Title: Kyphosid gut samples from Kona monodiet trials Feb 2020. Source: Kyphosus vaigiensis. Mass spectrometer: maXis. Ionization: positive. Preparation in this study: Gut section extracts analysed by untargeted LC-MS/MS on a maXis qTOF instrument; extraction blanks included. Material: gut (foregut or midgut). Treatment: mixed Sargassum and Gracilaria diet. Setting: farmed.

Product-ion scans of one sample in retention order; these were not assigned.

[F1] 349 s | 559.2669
142.9391|23;
148.0038|2;
164.9203|1;
182.0791|1;
457.3282|1;
476.3349|1;
477.3470|1;
559.2672|100

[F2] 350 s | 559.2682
136.0795|2;
142.9392|27;
144.9368|2;
148.0035|3;
164.9206|2;
165.0547|3;
182.0808|6;
339.2691|3;
476.3450|3;
559.2679|100

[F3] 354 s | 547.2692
142.9384|100;
144.9321|4;
395.3297|7;
413.3455|8;
414.3495|5;
427.3212|10;
437.2649|6;
544.2680|50;
545.2706|24;
547.2693|62

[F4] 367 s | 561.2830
142.9389|17;
144.9357|1;
148.0036|2;
160.9487|1;
528.3076|3;
561.2829|100

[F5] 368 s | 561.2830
142.9389|17;
144.9350|1;
148.0047|1;
528.3104|1;
561.2831|100

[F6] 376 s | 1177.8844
357.2788|100;
358.2820|28;
375.2891|11

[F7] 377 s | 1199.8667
415.2818|100;
416.2850|26;
433.2922|20;
434.2959|5;
807.5738|5

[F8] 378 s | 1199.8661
415.2817|100;
416.2851|26;
417.2881|4;
433.2922|20;
434.2958|5;
807.5736|5

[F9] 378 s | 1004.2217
415.2814|100;
416.2850|27;
417.2892|5;
433.2917|20;
434.2954|6;
611.4268|4

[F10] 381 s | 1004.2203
415.2821|100;
416.2853|27;
433.2931|25;
434.2969|6;
611.4250|4

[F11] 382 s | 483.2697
126.0252|7;
149.1343|7;
159.1158|6;
161.1327|6;
189.1628|6;
215.1806|12;
383.3309|16;
401.3399|14;
437.2634|100;
438.2677|23

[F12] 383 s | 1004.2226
415.2815|100;
416.2834|20;
433.2905|21;
434.2938|8

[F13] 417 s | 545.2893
142.9386|94;
545.2888|100

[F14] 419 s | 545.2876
142.9390|100;
545.2886|99

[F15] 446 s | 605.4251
158.9632|3;
200.9538|8;
545.2753|4;
602.2639|14;
603.2669|7;
605.4236|100

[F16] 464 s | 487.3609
367.2847|5;
487.3605|100

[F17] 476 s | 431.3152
90.9766|9;
158.9630|8;
301.1438|4;
373.2114|16;
374.2112|6;
429.2546|5;
431.3146|100

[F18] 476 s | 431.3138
90.9781|5;
107.0861|4;
158.9641|9;
189.0158|4;
226.9485|4;
373.2101|16;
374.2080|4;
429.2617|7;
431.3125|100

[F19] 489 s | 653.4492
347.0973|5;
349.2123|100;
350.2150|23;
353.2716|6;
375.2289|15;
376.2258|6;
651.3724|39

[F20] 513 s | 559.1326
158.9649|7;
164.9217|5;
184.8879|7;
377.1995|5;
559.1313|100

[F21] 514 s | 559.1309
184.8880|8;
377.2017|11;
559.1306|100

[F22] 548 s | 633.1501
184.8897|2;
223.0577|2;
357.0684|2;
631.4485|2;
633.1491|100

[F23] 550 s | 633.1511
127.0411|4;
145.0480|5;
184.8863|3;
631.4772|3;
633.1492|100

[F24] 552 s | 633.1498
145.0494|2;
184.8894|3;
284.8165|2;
285.0069|2;
300.0638|1;
355.0671|2;
358.0646|1;
633.1497|100

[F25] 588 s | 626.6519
190.9018|8;
311.2940|6;
341.2415|6;
477.9886|6;
478.9931|10;
541.0080|14;
542.0133|9;
623.0327|100;
624.0323|84;
625.0370|9

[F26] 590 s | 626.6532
190.9018|16;
311.2961|6;
341.2450|7;
478.9901|7;
541.0093|14;
542.0161|11;
559.0192|7;
623.0315|100;
624.0326|92;
625.0342|13

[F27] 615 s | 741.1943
149.0446|28;
167.0556|23;
239.0944|38;
281.0510|41;
299.0618|100;
300.0631|22;
341.0167|27;
355.0706|21;
359.0274|39;
415.0379|36

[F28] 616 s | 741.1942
149.0448|25;
167.0552|42;
225.0441|22;
239.0966|39;
281.0497|36;
299.0625|100;
300.0623|21;
359.0299|53;
360.0296|21;
415.0375|25

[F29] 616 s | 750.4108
80.9496|5;
190.9008|12;
284.8123|11;
709.3801|100;
710.3851|46;
711.3816|65;
712.3858|24

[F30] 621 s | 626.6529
190.9016|47;
393.9670|5;
540.0076|7;
541.0076|13;
542.0123|5;
559.0182|5;
560.0189|6;
623.0311|100;
624.0339|86;
625.0328|9

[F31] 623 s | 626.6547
190.9027|37;
208.9120|7;
331.9570|6;
540.0129|6;
541.0109|11;
542.0129|13;
559.0098|6;
623.0305|100;
624.0321|78;
625.0339|8

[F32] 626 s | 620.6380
331.9518|9;
393.9713|20;
413.9757|11;
415.9718|11;
455.9866|22;
475.9954|19;
477.9894|37;
540.0059|100;
541.0062|10;
558.0156|32

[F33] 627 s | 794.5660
188.9102|5;
190.9024|100;
191.9018|16;
192.9026|7;
208.9126|12;
284.8141|6;
290.8262|4;
347.0954|5

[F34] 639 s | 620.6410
331.9553|10;
393.9734|24;
413.9756|13;
415.9731|11;
455.9894|14;
475.9933|20;
477.9910|37;
540.0070|100;
541.0095|12;
558.0172|23

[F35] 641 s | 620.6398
331.9530|8;
393.9718|19;
413.9789|7;
415.9723|12;
455.9866|16;
475.9943|22;
477.9909|39;
540.0058|100;
541.0104|13;
558.0136|34

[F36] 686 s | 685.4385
107.9697|3;
158.9650|7;
175.0335|6;
176.0663|3;
216.9217|4;
226.9530|18;
311.0179|3;
343.2231|3;
347.0987|5;
685.4346|100

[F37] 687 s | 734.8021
90.9781|7;
158.9640|39;
226.9515|100;
227.9550|6;
294.9407|4;
362.9270|18;
430.9156|6;
691.5096|4

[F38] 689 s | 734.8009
90.9779|12;
158.9648|33;
226.9509|100;
227.9550|4;
294.9392|7;
362.9257|11;
430.9120|5

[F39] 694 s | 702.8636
90.9781|7;
158.9643|25;
226.9514|100;
362.9262|17;
430.9157|5

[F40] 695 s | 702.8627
90.9775|9;
158.9647|24;
226.9514|100;
294.9380|7;
362.9236|15

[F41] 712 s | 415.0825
135.0012|10;
140.9740|5;
347.0945|100;
348.0960|15

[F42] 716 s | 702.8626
90.9773|8;
158.9641|29;
226.9511|100;
227.9538|5;
362.9255|14

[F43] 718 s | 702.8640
90.9779|7;
158.9641|23;
226.9512|100;
294.9382|5;
362.9269|17;
430.9120|5

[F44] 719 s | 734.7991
90.9777|8;
158.9648|27;
226.9513|100;
294.9367|4;
362.9258|17

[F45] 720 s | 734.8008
90.9772|5;
158.9643|25;
226.9511|100;
294.9370|8;
362.9244|15;
430.9136|4;
691.5067|4

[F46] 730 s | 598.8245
90.9779|28;
158.9643|71;
226.9512|100

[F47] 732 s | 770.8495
158.9643|23;
226.9517|100;
227.9557|5;
294.9393|8;
362.9254|22;
430.9128|13

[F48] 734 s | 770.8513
90.9777|8;
158.9639|17;
226.9512|100;
227.9550|5;
294.9381|6;
362.9263|20;
430.9127|12

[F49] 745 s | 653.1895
158.9647|11;
174.9525|8;
200.9526|20;
226.9502|15;
242.9450|5;
310.9286|7;
329.0853|6;
336.9267|7;
347.0947|28;
653.1906|100

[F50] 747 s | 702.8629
90.9776|6;
158.9641|20;
226.9513|100;
227.9543|5;
294.9377|6;
362.9256|17;
430.9142|7

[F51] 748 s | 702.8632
90.9778|5;
158.9640|21;
226.9511|100;
294.9379|6;
362.9253|16;
430.9128|7
